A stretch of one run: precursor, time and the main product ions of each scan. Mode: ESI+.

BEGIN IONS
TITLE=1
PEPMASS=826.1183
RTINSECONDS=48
146.0608 21
188.0708 293
189.0734 35
205.0968 87
206.1005 12
540.0083 24
622.0281 999
623.0319 134
624.0364 16
END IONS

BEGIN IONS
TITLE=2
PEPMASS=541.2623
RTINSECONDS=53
113.0667 78
141.0614 91
144.0796 87
146.0593 105
155.0807 152
167.0782 63
188.0697 151
205.0827 198
212.1014 102
212.1418 383
221.0886 72
240.1375 80
254.1141 72
257.1322 60
261.0528 81
279.0641 121
282.1172 58
283.1306 75
286.1416 66
298.1273 52
302.1371 999
303.1405 119
349.1140 50
351.1638 138
352.1602 50
353.1728 51
481.1843 58
523.2245 58
END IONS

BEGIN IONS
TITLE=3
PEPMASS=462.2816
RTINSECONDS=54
128.0722 33
130.0693 41
130.0862 46
132.0800 37
132.1010 43
138.1260 89
144.0829 60
146.0606 181
147.1077 29
150.0502 35
156.0791 44
159.0925 54
184.1336 378
185.1381 29
187.1187 32
188.0697 999
188.1042 29
189.0734 77
205.0971 60
206.1186 56
215.1043 39
225.1223 38
243.1340 36
247.1060 34
253.1595 60
261.1440 54
279.1566 44
385.1376 36
END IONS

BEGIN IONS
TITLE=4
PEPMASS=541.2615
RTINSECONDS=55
113.0683 138
130.0549 81
130.0870 115
141.0648 71
152.0275 120
155.0845 199
159.0927 116
170.0423 99
179.1160 77
181.0972 72
186.0771 71
188.0762 77
205.0828 84
206.0841 76
212.1387 406
240.1348 114
244.1133 104
254.1128 111
281.1199 83
283.1249 337
284.1260 115
285.1402 86
301.1507 144
302.1345 999
303.1388 118
341.1798 95
351.1616 426
384.8596 70
END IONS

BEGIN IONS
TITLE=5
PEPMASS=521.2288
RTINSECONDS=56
86.0936 63
129.0648 34
130.0503 194
132.1009 611
133.1030 59
143.0821 36
147.1141 34
150.0590 34
152.0356 35
167.0818 40
169.0860 43
170.1161 33
185.0563 46
186.1225 91
197.1299 54
198.1110 323
199.0747 36
214.1174 54
243.1329 93
244.1178 366
245.1249 66
261.0585 31
261.1449 999
262.1464 133
336.1128 34
345.0406 30
381.1500 40
450.0364 32
END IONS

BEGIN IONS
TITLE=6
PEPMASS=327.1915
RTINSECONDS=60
98.0257 17
116.0717 31
123.0879 14
127.0847 55
129.0756 11
139.0508 22
141.1028 128
142.1062 14
151.0870 302
152.0683 13
165.1015 11
169.1000 26
169.1247 19
177.9981 11
186.1242 99
198.0835 14
210.1000 27
211.1106 12
213.1232 185
214.1252 19
223.1134 11
234.1102 11
265.1544 34
267.1715 32
270.1231 12
279.1711 11
282.1859 14
327.1913 999
END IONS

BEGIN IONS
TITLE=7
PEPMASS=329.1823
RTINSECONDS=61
98.0217 29
105.0340 18
116.0699 41
123.0943 24
124.0751 30
127.0847 98
141.1014 96
149.0663 21
151.0866 230
152.0696 29
152.0973 19
153.0658 18
169.0981 66
170.0608 12
186.1244 199
187.1278 28
195.1147 13
213.1224 121
214.1233 29
223.1067 11
226.1301 15
239.1366 19
252.1210 12
265.1555 41
266.1618 32
267.1698 26
279.1678 22
327.1917 999
END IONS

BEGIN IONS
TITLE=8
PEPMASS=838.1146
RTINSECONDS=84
144.0802 216
145.0815 17
145.1016 17
149.0086 18
171.0962 16
176.0654 18
198.0864 16
217.0596 16
217.0975 286
218.0997 41
246.0379 15
255.1263 19
295.0787 19
443.9757 16
463.0414 17
494.0586 18
509.1258 16
609.2487 19
622.0300 999
622.1383 20
623.0324 146
624.0334 46
633.6234 20
644.0190 17
650.0616 17
708.2071 21
726.1394 17
836.3123 20
END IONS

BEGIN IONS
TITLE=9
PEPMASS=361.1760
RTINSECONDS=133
102.0508 26
107.0473 35
108.0435 22
121.0769 19
131.0506 27
146.0943 19
151.0876 101
152.0900 23
164.1059 29
170.0422 27
172.0746 30
177.0937 24
189.0809 28
191.1324 19
209.0970 22
213.1247 170
213.1636 26
231.0900 21
236.1606 20
238.9029 21
239.1028 25
268.0766 20
269.1093 41
270.1192 51
299.1349 42
300.1432 40
301.1564 20
361.1753 999
END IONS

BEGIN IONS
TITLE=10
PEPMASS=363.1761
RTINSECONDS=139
105.0346 79
122.0563 109
123.0391 70
126.0898 82
131.0537 74
136.0752 138
137.0785 77
151.0874 77
152.0932 75
152.1129 84
158.0800 82
180.0639 72
183.0771 71
186.0751 446
186.1009 157
187.0826 142
188.0945 161
189.0975 105
192.0796 73
213.1306 86
214.0697 99
217.0368 72
241.1194 79
276.0849 73
299.1464 84
300.1637 75
345.1605 117
361.1757 999
END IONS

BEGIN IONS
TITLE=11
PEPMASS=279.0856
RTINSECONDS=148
86.0029 61
86.0973 62
91.0558 45
104.0488 47
120.0786 67
124.0858 133
128.0632 50
130.0639 73
131.0020 58
132.0084 57
132.0455 999
133.0463 84
140.0789 58
146.0594 58
149.0164 55
156.0084 118
160.0733 48
164.0146 99
167.1246 79
172.1092 50
173.0955 48
180.1299 45
186.0298 76
191.0735 47
204.0438 157
213.1170 45
231.0381 48
279.0829 84
END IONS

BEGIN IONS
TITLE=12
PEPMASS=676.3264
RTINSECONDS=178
189.0917 8
197.1294 9
203.0666 9
213.1187 8
227.1019 10
324.1120 10
358.1484 8
378.1449 8
423.1852 23
434.2058 45
435.2018 17
437.2122 14
517.2360 18
520.2008 37
530.2659 9
536.2710 22
537.2680 13
544.2340 8
545.2344 17
546.2374 12
562.2481 12
563.2427 315
564.2471 67
565.2505 31
616.2577 9
633.2852 42
659.3022 8
676.3257 999
END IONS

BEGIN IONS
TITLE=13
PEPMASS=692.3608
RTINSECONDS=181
136.0760 204
159.1122 109
181.0953 95
183.1138 121
187.1064 70
189.0819 102
228.1337 487
229.1193 273
230.1227 121
233.1271 769
234.1340 82
246.1437 556
247.1488 128
261.1240 633
262.1213 86
278.1545 112
284.1612 58
292.1284 215
361.1856 77
389.1841 521
390.1778 102
392.1849 109
407.1900 79
409.2052 142
489.2318 114
506.2598 999
507.2612 210
622.0186 71
END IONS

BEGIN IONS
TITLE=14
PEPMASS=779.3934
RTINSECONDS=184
116.0671 70
136.0743 76
213.0925 63
213.1373 58
215.1384 99
228.1321 191
229.1198 124
233.1291 305
246.1447 242
247.1493 156
253.1288 59
256.1333 69
261.1206 331
292.1335 83
293.1247 73
294.1352 97
371.1877 81
389.1856 316
407.1878 70
409.1981 116
489.2323 129
506.2596 999
507.2626 163
508.2661 61
644.3093 73
733.4033 67
738.8615 59
747.4309 76
END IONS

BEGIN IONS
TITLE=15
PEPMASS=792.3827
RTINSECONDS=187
126.0541 603
130.0878 130
136.0779 204
138.0562 128
159.0940 250
168.0675 178
185.0920 135
187.1065 157
204.0860 468
204.1341 232
205.1375 128
390.2086 306
477.2294 132
489.2776 128
605.2734 115
609.3056 149
617.8145 211
618.3203 276
637.8367 187
638.8167 157
719.3523 999
719.8535 771
720.3557 314
720.8502 147
765.8628 149
770.3281 129
787.3510 134
792.3911 191
END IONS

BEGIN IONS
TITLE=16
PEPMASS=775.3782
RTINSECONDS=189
86.0975 50
127.0867 75
141.1051 49
147.1147 52
169.0977 165
186.1229 999
187.1253 77
214.1184 807
215.1382 80
218.1496 53
243.1329 129
283.1044 49
284.0916 57
300.1502 67
301.1162 82
318.1394 69
327.2045 191
414.1914 58
420.2108 164
439.2116 59
457.2413 82
498.2256 56
519.2783 154
520.2774 60
666.3435 84
667.3405 89
668.8209 146
669.3194 106
END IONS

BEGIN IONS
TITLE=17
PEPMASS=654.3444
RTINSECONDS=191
141.1075 69
143.1199 178
155.0835 66
175.1179 134
186.1257 68
187.1464 65
197.1670 75
212.1367 150
215.1140 82
217.0928 81
240.1366 123
243.1346 164
249.1276 68
261.1212 76
261.1499 64
284.1238 497
285.1247 73
286.1577 62
304.1138 64
318.1643 87
355.1651 67
397.2057 104
415.2193 999
416.2249 166
417.2256 84
514.2399 67
562.2524 88
654.3474 102
END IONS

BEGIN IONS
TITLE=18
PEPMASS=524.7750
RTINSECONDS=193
102.0567 148
110.0715 152
116.0710 89
120.0829 207
129.1015 999
157.0980 253
158.0935 190
175.1188 643
181.0598 222
187.1083 140
215.1063 109
226.0831 293
230.0776 461
233.1651 298
244.0928 108
271.1750 288
272.1787 94
288.2043 287
324.0816 107
329.1447 265
341.1071 239
359.1212 245
377.1440 208
395.1591 144
412.1840 156
435.2715 698
436.2752 122
440.1768 101
END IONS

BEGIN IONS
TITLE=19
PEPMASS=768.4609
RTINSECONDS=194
86.0983 64
183.1494 290
185.1664 104
203.1022 153
211.1416 149
212.0928 62
212.1419 80
213.0542 55
213.1589 140
230.0746 109
231.0600 54
247.1021 141
248.1062 83
310.2106 74
312.2252 61
324.1911 61
325.1894 212
360.1846 115
390.0168 55
393.2585 54
423.1887 75
440.2102 312
441.2165 82
457.2395 999
458.2430 309
459.2371 59
556.3137 66
768.4550 136
END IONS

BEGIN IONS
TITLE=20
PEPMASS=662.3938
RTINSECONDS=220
120.0800 197
136.0752 39
137.0779 34
157.0965 82
185.0932 126
187.1083 127
207.1145 31
213.1223 61
215.1394 999
216.1425 133
217.1322 32
233.1645 491
234.1678 65
235.1038 34
261.1589 545
262.1638 123
284.1602 66
299.2044 28
300.1885 29
302.1710 399
303.1703 80
342.1682 29
360.2327 81
361.2338 31
429.2512 32
447.2628 123
448.2646 55
662.3999 40
END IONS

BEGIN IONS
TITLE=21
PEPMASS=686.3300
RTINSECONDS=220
120.0818 246
175.1207 169
185.1644 159
187.1436 339
197.1301 224
199.0717 234
199.1802 218
213.1586 215
215.1373 418
217.0816 241
227.0666 345
227.1761 232
245.0769 999
246.0806 153
298.1395 328
310.2094 229
326.1333 204
344.1462 423
375.2348 185
439.2208 156
457.2280 187
593.2524 610
593.7549 408
594.2570 248
622.0266 283
623.0397 172
636.7716 315
637.2680 155
END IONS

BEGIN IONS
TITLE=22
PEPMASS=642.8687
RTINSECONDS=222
136.0772 300
175.1188 152
181.0944 127
183.1496 147
184.1077 156
187.1427 249
195.0758 411
199.1091 215
211.1460 163
212.1022 756
254.1128 186
255.1439 319
272.1735 315
278.1138 288
279.0969 206
294.1789 205
295.1395 999
296.1237 215
312.1918 435
313.1507 269
364.1886 117
385.2534 129
407.2620 134
408.2224 157
426.2337 122
457.2530 125
486.3033 240
599.3834 132
END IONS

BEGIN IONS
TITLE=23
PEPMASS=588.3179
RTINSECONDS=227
120.0794 76
121.0868 89
126.0527 63
130.0837 79
139.0746 65
146.0855 54
166.0861 62
199.1831 84
203.1201 196
209.0992 75
213.1233 800
214.1293 111
215.1360 57
217.1350 78
231.1219 72
313.2159 89
328.1664 66
349.1590 70
353.2525 64
357.1520 75
413.2701 98
431.2775 999
432.2798 306
449.2872 60
490.3512 662
491.3543 394
492.3642 80
558.0297 99
END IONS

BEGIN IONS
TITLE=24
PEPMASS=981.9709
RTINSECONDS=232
132.0818 92
159.0900 127
169.0968 148
173.1253 103
199.1046 261
201.1232 102
227.1013 559
229.1189 330
261.1181 104
276.1368 176
286.1522 99
298.1574 87
315.1621 128
356.1440 369
357.1468 134
358.1652 106
387.1912 226
427.2232 130
437.2114 88
473.2241 999
474.2249 353
500.2732 267
536.2569 140
666.3291 133
694.3209 111
797.3958 545
798.4111 206
980.1059 113
END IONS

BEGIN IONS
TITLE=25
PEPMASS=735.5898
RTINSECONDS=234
87.0527 139
128.0821 95
128.1059 181
130.0607 145
132.0808 107
136.0763 115
158.0898 123
159.0901 999
160.0960 167
173.1297 801
174.1302 127
183.1472 96
186.0851 294
201.1213 227
202.0835 106
233.1651 94
244.0879 114
257.1208 114
258.1595 108
315.1561 105
339.1778 131
358.1360 118
420.2390 139
544.2304 95
622.0183 133
644.0070 124
715.3564 105
733.3316 109
END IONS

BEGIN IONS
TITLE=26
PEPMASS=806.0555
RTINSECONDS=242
120.0819 341
175.1181 192
181.0545 194
187.1443 454
197.1270 205
199.0719 307
215.1387 370
217.0799 223
219.1495 231
227.0672 164
227.1763 193
234.1248 218
245.0762 999
247.1447 196
316.1556 165
326.1351 230
328.2235 296
344.1458 976
345.1483 188
361.1896 165
429.2340 169
457.2298 343
504.2939 162
552.3107 166
719.3665 187
773.3470 688
773.8401 604
774.3474 286
END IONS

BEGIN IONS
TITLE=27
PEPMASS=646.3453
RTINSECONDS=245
86.0960 25
98.0941 82
128.0707 58
130.0846 27
142.0857 205
159.1136 643
159.1451 42
160.1164 92
167.0825 29
217.0879 25
217.1120 29
301.1026 26
331.6907 25
367.0894 32
504.3193 30
531.1795 26
537.1852 25
547.3725 999
548.3755 382
549.3822 45
554.2493 36
565.2921 44
565.3839 551
566.2242 24
566.3868 255
644.0117 44
644.3523 30
644.3931 27
END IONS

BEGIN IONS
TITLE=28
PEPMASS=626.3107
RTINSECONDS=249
120.0786 23
156.0772 39
182.9666 22
232.9210 26
329.9561 28
331.9518 22
337.2606 20
391.9639 23
394.9784 19
455.9775 20
457.0142 21
477.9887 26
478.9963 33
492.3246 36
510.3331 62
511.3314 25
528.3438 145
529.3459 24
540.0112 40
541.0043 170
542.0207 24
546.3560 101
547.3518 31
559.0223 45
622.0229 84
623.0308 999
623.9788 27
624.0320 358
END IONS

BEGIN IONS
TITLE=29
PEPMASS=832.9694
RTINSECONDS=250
136.0753 166
169.1374 220
197.1275 456
198.1306 128
199.1819 79
211.1430 82
223.1080 999
251.1011 655
270.1132 129
310.2120 386
346.1724 113
364.1818 163
365.1894 158
439.1867 89
461.2297 89
463.2612 93
472.3541 92
534.3215 80
615.2744 97
633.2836 135
650.8806 130
651.3838 247
651.8846 80
673.3868 120
696.7238 81
722.4395 86
746.3654 82
760.3601 83
END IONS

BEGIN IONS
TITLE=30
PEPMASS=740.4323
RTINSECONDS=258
86.0982 142
120.0819 184
129.1004 151
143.1166 148
171.1130 630
180.1016 193
199.1815 150
213.1596 241
216.0988 145
225.1578 156
257.1619 128
258.1489 270
270.1806 999
271.1841 250
275.1697 125
284.1917 199
309.1088 134
326.2449 124
355.2686 197
363.1786 209
383.2624 488
384.2702 240
388.2520 246
389.2645 230
454.3012 263
551.3138 221
679.3884 138
738.3625 134
END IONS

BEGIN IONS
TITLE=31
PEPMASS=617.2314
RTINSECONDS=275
84.0765 98
110.0722 89
130.0854 778
132.1004 131
136.0785 101
228.9696 113
393.2063 101
393.9727 259
411.2219 410
429.2377 240
430.2419 133
447.2379 148
455.9899 208
462.2657 102
463.2718 117
465.2543 117
491.1779 181
498.2863 100
509.1889 152
518.3447 321
525.1847 110
527.1969 999
528.2014 299
540.0088 327
545.2125 336
558.0110 193
600.3381 86
601.3716 105
END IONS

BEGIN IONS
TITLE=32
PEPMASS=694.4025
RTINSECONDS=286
120.0796 212
169.0936 178
185.0911 146
215.1372 999
216.1423 113
226.1227 137
231.1142 95
233.1743 99
248.1370 152
258.1227 207
286.1413 104
301.1272 99
302.1672 420
344.1975 123
345.1864 237
355.2560 170
372.1995 91
373.2748 110
389.2162 222
418.2356 157
427.2193 95
429.2564 114
458.2895 125
486.2691 92
542.3019 99
546.2408 98
593.3674 129
597.7149 100
END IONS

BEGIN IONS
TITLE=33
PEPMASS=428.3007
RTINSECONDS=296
85.0267 333
107.0843 188
121.1019 219
131.0887 105
133.1002 141
134.1095 145
135.0784 123
137.0944 192
139.1098 130
144.0997 156
147.1159 157
171.1095 90
193.1210 122
203.1875 201
211.1431 129
213.1654 140
221.1862 103
227.1795 135
229.1554 137
231.1720 131
241.1939 96
249.1853 325
255.2153 102
335.2295 94
371.2537 123
391.1803 134
411.3045 91
428.2986 999
END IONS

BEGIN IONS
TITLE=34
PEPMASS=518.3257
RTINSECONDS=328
83.0617 42
95.1087 49
116.0818 50
120.0802 55
135.0826 72
144.1037 124
147.1172 68
155.0831 45
161.1283 94
175.1174 47
201.9935 43
211.1552 42
225.0795 46
241.1731 62
251.1768 65
261.1423 43
284.1723 51
303.0894 49
354.1610 44
370.1053 44
447.2272 43
456.3285 54
465.2497 89
472.3177 91
473.3369 41
483.2094 51
485.3405 51
518.3246 999
END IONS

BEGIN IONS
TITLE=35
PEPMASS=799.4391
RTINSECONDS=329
355.2628 22
373.2737 22
391.2836 30
409.1621 999
409.2533 13
410.1648 265
411.1663 37
413.2653 263
414.2740 22
414.2983 29
END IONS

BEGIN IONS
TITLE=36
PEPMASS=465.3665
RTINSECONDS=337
108.9573 20
121.0673 20
135.0813 34
137.1351 21
149.0929 20
159.1133 23
175.1063 55
189.1283 67
247.1533 20
258.8688 20
291.2345 21
297.1973 21
340.0739 27
403.2737 21
412.3275 21
415.3200 28
429.3604 35
431.2098 21
431.2477 62
445.2620 29
447.2478 62
447.3612 142
448.3580 51
449.2516 26
463.2006 24
463.2525 32
463.3519 42
465.3680 999
END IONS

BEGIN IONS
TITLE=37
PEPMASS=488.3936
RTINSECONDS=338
95.0887 465
112.1139 500
122.0842 461
131.0832 581
132.0996 542
139.1138 999
150.1024 434
152.1132 500
154.0862 422
163.1112 453
175.1514 666
178.1209 441
203.1801 480
247.0911 476
264.1924 461
309.1960 437
344.2101 430
411.2041 573
413.2383 500
426.2118 437
427.1970 515
429.1999 484
431.2430 662
443.7764 437
447.2083 530
463.2336 759
467.2915 465
472.3483 739
END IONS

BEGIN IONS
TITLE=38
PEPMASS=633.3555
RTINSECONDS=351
85.0307 93
91.0536 81
94.0735 90
103.0536 78
106.0735 89
122.0283 206
130.0852 131
143.0812 90
144.0998 151
151.0188 87
151.1131 78
175.1548 83
197.1316 83
199.1449 117
248.1244 85
274.1088 208
287.0836 81
319.1869 76
381.1988 85
429.6534 81
456.3032 103
459.8135 85
470.3190 123
472.3364 76
504.3139 101
523.1224 77
592.3298 106
633.3574 999
END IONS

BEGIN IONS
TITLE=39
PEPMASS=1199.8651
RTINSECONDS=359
413.2655 413
414.2696 106
415.2812 999
416.2834 260
417.2885 46
419.1836 63
433.2921 267
434.2942 82
807.5713 137
808.5745 55
809.4543 11
809.5743 21
END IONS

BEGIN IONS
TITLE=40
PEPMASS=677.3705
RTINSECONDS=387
91.0426 15
97.1031 20
135.0784 40
137.0554 17
155.1045 18
170.0425 14
184.1487 20
187.1420 14
205.1171 16
214.1496 14
215.1356 19
223.0118 16
245.1852 15
247.1280 14
298.8137 15
313.2831 17
347.1012 14
490.7296 17
503.0282 14
514.3035 14
515.3165 201
515.3912 14
516.3215 22
517.3236 22
552.2212 16
602.0212 15
675.4977 19
677.3704 999
END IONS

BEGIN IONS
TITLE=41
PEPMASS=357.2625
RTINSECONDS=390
95.0770 74
97.0670 98
107.0973 80
109.0980 98
119.0548 62
143.0827 60
147.0886 72
149.1332 59
150.9836 70
160.9916 61
181.0275 84
185.1454 58
210.1102 80
211.2035 132
217.0734 63
230.8910 70
231.0957 64
255.1106 61
270.9731 70
288.0751 69
294.1369 60
295.2047 59
305.8436 77
309.9465 63
319.2068 74
322.2163 60
323.2129 74
357.2609 999
END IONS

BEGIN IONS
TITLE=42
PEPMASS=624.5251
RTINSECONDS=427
269.9362 10
287.9476 10
289.9434 13
290.9286 11
323.2552 371
324.2587 62
325.2598 12
331.9552 20
393.9715 32
413.9772 26
415.9728 18
455.9898 24
475.9928 30
477.9891 50
478.9901 10
540.0058 113
541.0106 17
558.0145 34
622.0276 999
END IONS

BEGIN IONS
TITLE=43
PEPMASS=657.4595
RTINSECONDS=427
185.0122 119
187.0078 109
189.0043 322
199.0233 162
203.0214 186
213.0401 131
215.0587 266
271.0831 246
285.1004 105
289.0940 296
299.1163 239
335.1595 168
336.1910 262
337.1055 111
337.1809 462
338.1832 140
339.1859 286
340.1838 108
341.1819 120
346.2737 113
354.1901 126
355.1933 999
356.1989 199
357.1919 334
360.2494 222
373.1945 179
375.2005 126
657.4627 221
END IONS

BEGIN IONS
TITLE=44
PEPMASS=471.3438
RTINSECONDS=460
109.0634 80
118.0805 67
135.0838 102
140.9865 79
149.0088 77
155.9915 101
161.1324 116
161.9694 66
173.1011 93
181.0485 95
183.0468 88
197.1223 75
198.0195 106
203.0219 70
213.0898 125
219.0688 70
228.1896 68
234.0538 86
269.1993 75
271.1708 71
301.0804 68
305.2448 120
321.2765 573
322.2782 205
332.9757 66
367.0847 74
454.4311 66
471.3452 999
END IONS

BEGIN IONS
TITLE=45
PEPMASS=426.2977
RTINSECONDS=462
81.0701 53
86.9940 43
91.0536 39
93.0776 51
113.0769 48
117.9735 37
119.0840 45
129.9945 55
133.0918 36
142.0764 40
144.9952 36
160.9890 37
164.1488 44
166.0806 38
173.0117 39
175.9903 38
190.0061 45
191.0266 38
213.1660 38
225.1225 44
293.8051 37
298.9376 53
327.2311 118
343.2094 45
367.3437 48
420.1530 36
424.2787 72
426.2994 999
END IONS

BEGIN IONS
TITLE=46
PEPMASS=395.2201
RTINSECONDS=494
116.9722 175
130.9998 130
143.0006 115
145.0171 85
148.9623 236
149.0100 188
155.0355 87
156.9809 133
158.9963 165
161.0108 93
167.0377 154
170.9953 322
173.0119 311
174.9901 999
176.9831 150
177.0059 346
181.0521 185
185.0099 123
187.0050 87
187.0265 94
189.0056 821
191.0007 217
195.0685 115
199.0263 162
203.0223 233
213.0431 91
313.1670 104
367.2006 144
END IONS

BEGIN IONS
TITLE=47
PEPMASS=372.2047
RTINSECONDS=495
116.9732 216
130.9989 121
140.9847 174
143.0068 119
148.9585 424
149.0130 140
149.1321 112
153.0178 109
156.9780 166
157.0146 142
161.0087 124
166.9867 109
170.9969 245
173.0097 316
174.9908 999
176.9857 222
177.0025 307
178.9807 103
179.0035 116
185.0117 130
187.0012 144
189.0060 701
191.0021 249
199.0206 125
203.0199 248
213.0399 111
331.2130 135
367.2001 111
END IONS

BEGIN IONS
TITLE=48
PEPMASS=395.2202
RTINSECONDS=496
116.9832 234
130.9996 202
140.9830 141
145.0166 152
148.9605 231
149.0097 149
153.0186 153
156.9794 177
157.0170 138
158.9989 121
161.0072 160
163.0226 163
170.9933 385
171.0319 159
173.0085 204
174.9893 999
175.9928 145
176.9848 265
177.0024 255
179.0001 134
181.0544 194
185.0118 282
187.0247 150
189.0047 837
191.0022 344
199.0255 118
203.0215 147
367.1997 163
END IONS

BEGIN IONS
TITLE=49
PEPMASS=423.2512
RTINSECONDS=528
116.9705 164
130.9993 113
145.0141 145
147.0105 116
148.9612 221
149.0107 114
150.9593 103
155.0340 119
157.0164 125
158.9944 212
160.9876 108
161.0097 193
162.9961 165
170.9954 301
171.0311 110
173.0088 303
174.9896 999
177.0046 342
179.0008 150
181.0507 164
185.0092 224
187.0269 163
189.0053 755
191.0121 206
199.0260 337
203.0197 224
217.0337 106
395.2312 201
END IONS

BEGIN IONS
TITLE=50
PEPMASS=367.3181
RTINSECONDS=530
109.0655 57
124.0745 77
131.0788 64
152.0954 56
159.0638 63
165.1604 54
180.9896 66
181.1019 63
184.8861 57
227.0959 49
262.9897 59
290.9393 67
303.9824 50
306.8726 62
367.3160 999
END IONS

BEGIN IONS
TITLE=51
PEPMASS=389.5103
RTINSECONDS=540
101.0587 125
123.1184 55
133.1044 51
134.9646 68
149.0221 999
150.0320 66
167.0381 66
205.0499 65
212.8767 74
224.8754 87
225.0368 76
247.8501 61
287.2681 55
313.1479 57
342.3192 52
370.2323 70
371.3467 50
387.2403 78
END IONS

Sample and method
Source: Mus musculus
Instrument: impact
Study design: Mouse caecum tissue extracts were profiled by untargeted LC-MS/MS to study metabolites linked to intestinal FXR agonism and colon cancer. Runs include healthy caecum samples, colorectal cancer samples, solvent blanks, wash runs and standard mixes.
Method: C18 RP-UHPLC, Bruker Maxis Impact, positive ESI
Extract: methanol-water (1:1)
Material: caecum tissue
Health: healthy
Dataset: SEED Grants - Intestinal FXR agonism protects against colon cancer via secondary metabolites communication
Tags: SEED Grants, Mouse, GNPS, Metabolomics
Accession: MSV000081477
